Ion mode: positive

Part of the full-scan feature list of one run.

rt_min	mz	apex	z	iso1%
3.88	531.571	1.3e5	-	-
3.88	531.316	1.3e5	-	-
3.89	541.333	3.5e5	-	-
3.89	540.096	3.4e5	-	-
3.89	541.084	3.4e5	2	58
3.89	713.780	3.2e5	3	106
3.89	539.847	3.0e5	2	67
3.89	715.432	2.1e5	3	100
3.89	542.577	1.5e5	-	-
3.89	542.324	1.5e5	-	-
3.90	551.103	4.0e5	-	-
3.90	552.343	4.0e5	-	-
3.90	552.093	3.6e5	2	63
3.90	550.854	3.4e5	2	71
3.90	728.456	2.7e5	3	116
3.90	730.109	1.9e5	3	103
3.90	553.586	1.7e5	-	-
3.90	553.333	1.7e5	2	62
3.91	562.110	5.2e5	-	-
3.91	563.348	4.6e5	-	-
3.91	561.858	4.1e5	2	74
3.91	563.099	4.0e5	2	70
3.91	743.132	2.7e5	3	116
3.91	744.784	1.9e5	3	101
3.91	557.851	1.3e5	-	-
3.92	573.118	5.3e5	-	-
3.92	574.353	5.1e5	-	-
3.92	572.863	4.1e5	2	77
3.92	574.104	4.1e5	2	74
3.92	757.807	2.7e5	3	107
3.92	759.461	1.7e5	3	109
3.93	575.600	2.2e5	-	-
3.93	584.123	5.8e5	-	-
3.93	585.360	5.5e5	-	-
3.93	585.111	4.4e5	2	72
3.93	583.871	4.3e5	2	83
3.93	772.483	2.2e5	3	127
3.93	774.135	1.7e5	3	108
3.93	579.868	1.5e5	-	-
3.93	584.627	1.4e5	-	-
3.93	585.863	1.3e5	-	-
3.94	586.607	2.2e5	-	-
3.94	586.353	1.8e5	-	-
3.94	595.128	6.5e5	-	-
3.94	596.367	5.8e5	1	33
3.94	594.879	4.9e5	2	85
3.94	596.117	4.6e5	2	76
3.94	787.158	2.2e5	3	120
3.94	595.631	1.7e5	-	-
3.94	590.872	1.6e5	-	-
3.94	788.811	1.5e5	3	118
3.94	596.868	1.4e5	-	-
3.95	597.614	2.4e5	-	-
3.95	606.139	6.6e5	-	-
3.95	607.374	5.9e5	-	-
3.95	605.888	5.0e5	2	84
3.95	607.126	4.9e5	2	75
3.95	801.834	2.3e5	3	122
3.95	606.637	1.8e5	-	-
3.95	601.878	1.6e5	-	-
3.95	607.875	1.6e5	-	-
3.95	803.486	1.6e5	3	113
3.95	601.627	1.3e5	2	69
3.96	608.370	2.1e5	-	-
3.96	617.647	1.8e5	-	-
3.96	617.142	7.8e5	-	-
3.96	618.383	6.6e5	-	-
3.96	618.129	4.8e5	2	82
3.96	616.892	4.7e5	2	106
3.96	816.508	2.2e5	3	119
3.96	612.890	1.9e5	-	-
3.96	618.882	1.7e5	-	-
3.96	818.162	1.5e5	3	116
3.97	619.626	2.7e5	-	-
3.97	831.185	2.1e5	3	123
3.97	623.639	1.4e5	-	-
3.97	832.837	1.3e5	3	131
3.97	628.150	7.4e5	-	-
3.97	629.389	5.9e5	-	-
3.97	627.899	5.0e5	2	97
3.97	629.136	4.5e5	2	94
3.97	630.382	2.1e5	2	83
3.97	628.653	2.1e5	-	-
3.97	623.890	1.9e5	-	-
3.97	629.890	1.7e5	-	-
3.97	506.916	1.6e5	-	-
3.97	507.117	1.5e5	-	-
3.98	639.157	7.3e5	-	-
3.98	640.394	6.2e5	-	-
3.98	638.904	5.0e5	2	98
3.98	640.146	4.6e5	2	86
3.98	515.921	2.7e5	-	-
3.98	639.659	2.2e5	-	-
3.98	634.896	2.1e5	-	-
3.98	515.726	2.1e5	-	-
3.98	640.897	1.8e5	-	-
3.98	516.125	1.6e5	-	-
3.98	514.935	1.5e5	-	-
3.98	516.711	1.4e5	-	-
3.98	847.511	1.3e5	3	125
3.98	641.389	2.4e5	2	75
3.98	845.858	2.1e5	3	124
3.98	516.916	1.8e5	-	-
3.98	521.317	1.4e5	-	-
3.98	634.649	1.4e5	2	91
3.99	650.161	7.7e5	-	-
3.99	651.403	6.2e5	-	-
3.99	649.911	5.0e5	2	107
3.99	651.153	4.7e5	2	87
3.99	524.527	3.0e5	-	-
3.99	524.724	2.9e5	-	-
3.99	650.664	2.4e5	-	-
3.99	645.907	2.2e5	-	-
3.99	524.930	2.1e5	-	-
3.99	525.521	2.0e5	-	-
3.99	523.740	1.9e5	-	-
3.99	860.535	1.8e5	3	135
3.99	651.905	1.7e5	-	-
3.99	645.654	1.6e5	2	88
3.99	523.534	1.6e5	-	-
3.99	637.389	1.4e5	-	-
3.99	523.938	1.3e5	-	-
3.99	652.648	3.4e5	-	-
3.99	532.543	2.5e5	-	-
3.99	661.669	2.4e5	-	-
3.99	652.395	2.4e5	2	82
3.99	533.733	2.4e5	-	-
3.99	662.912	1.7e5	-	-
3.99	658.147	1.4e5	-	-
3.99	862.192	1.3e5	3	100
4.00	661.171	7.5e5	-	-
4.00	662.406	6.2e5	-	-
4.00	660.921	5.2e5	2	98
4.00	662.157	4.6e5	2	94
4.00	533.534	3.8e5	-	-
4.00	533.331	3.1e5	-	-
4.00	534.529	2.7e5	-	-
4.00	656.909	2.6e5	-	-
4.00	534.329	2.3e5	-	-
4.00	530.128	1.8e5	-	-
4.00	648.398	1.7e5	-	-
4.00	532.343	1.6e5	-	-
4.00	656.659	1.6e5	2	93
4.00	529.922	1.6e5	-	-
4.00	534.727	1.5e5	-	-
4.00	532.741	1.5e5	-	-
4.00	875.216	1.5e5	3	147
4.00	529.139	1.5e5	-	-
4.00	672.175	7.6e5	-	-
4.00	673.416	6.2e5	1	40
4.00	671.924	4.8e5	2	112
4.00	542.338	4.5e5	-	-
4.00	673.161	4.1e5	2	90
4.00	542.137	3.6e5	-	-
4.00	541.348	3.1e5	-	-
4.00	542.539	3.1e5	-	-
4.00	672.679	2.6e5	-	-
4.00	667.916	2.3e5	-	-
4.00	543.132	2.3e5	-	-
4.00	541.551	2.2e5	-	-
4.00	541.146	2.1e5	-	-
4.00	538.930	2.1e5	-	-
4.00	673.915	1.8e5	-	-
4.00	538.728	1.7e5	-	-
4.00	537.939	1.7e5	-	-
4.00	543.535	1.7e5	-	-
4.00	668.169	1.7e5	-	-
4.00	889.887	1.6e5	3	125
4.00	669.155	1.3e5	-	-
4.00	539.133	1.3e5	-	-
4.01	683.184	6.3e5	-	-
4.01	684.421	5.3e5	-	-
4.01	551.142	4.9e5	-	-
4.01	682.932	4.2e5	2	116
4.01	550.940	3.8e5	-	-
4.01	684.170	3.8e5	2	93
4.01	550.153	3.6e5	-	-
4.01	551.344	3.4e5	-	-
4.01	674.661	3.1e5	-	-
4.01	549.951	2.7e5	-	-
4.01	678.924	2.6e5	-	-
4.01	550.354	2.4e5	-	-
4.01	551.937	2.4e5	-	-
4.01	683.684	2.2e5	-	-
4.01	674.914	2.2e5	-	-
4.01	547.735	2.1e5	-	-
4.01	546.747	1.7e5	-	-
4.01	547.535	1.7e5	-	-
4.01	678.672	1.6e5	2	77
4.01	685.415	1.5e5	-	-
4.01	904.559	1.4e5	3	137
4.01	551.545	1.3e5	-	-
4.01	547.940	1.3e5	-	-
4.02	694.192	6.5e5	-	-
4.02	559.948	5.6e5	-	-
4.02	695.430	4.6e5	1	55
4.02	558.960	4.6e5	-	-
4.02	693.937	4.2e5	2	120
4.02	560.152	3.7e5	-	-
4.02	558.758	3.2e5	-	-
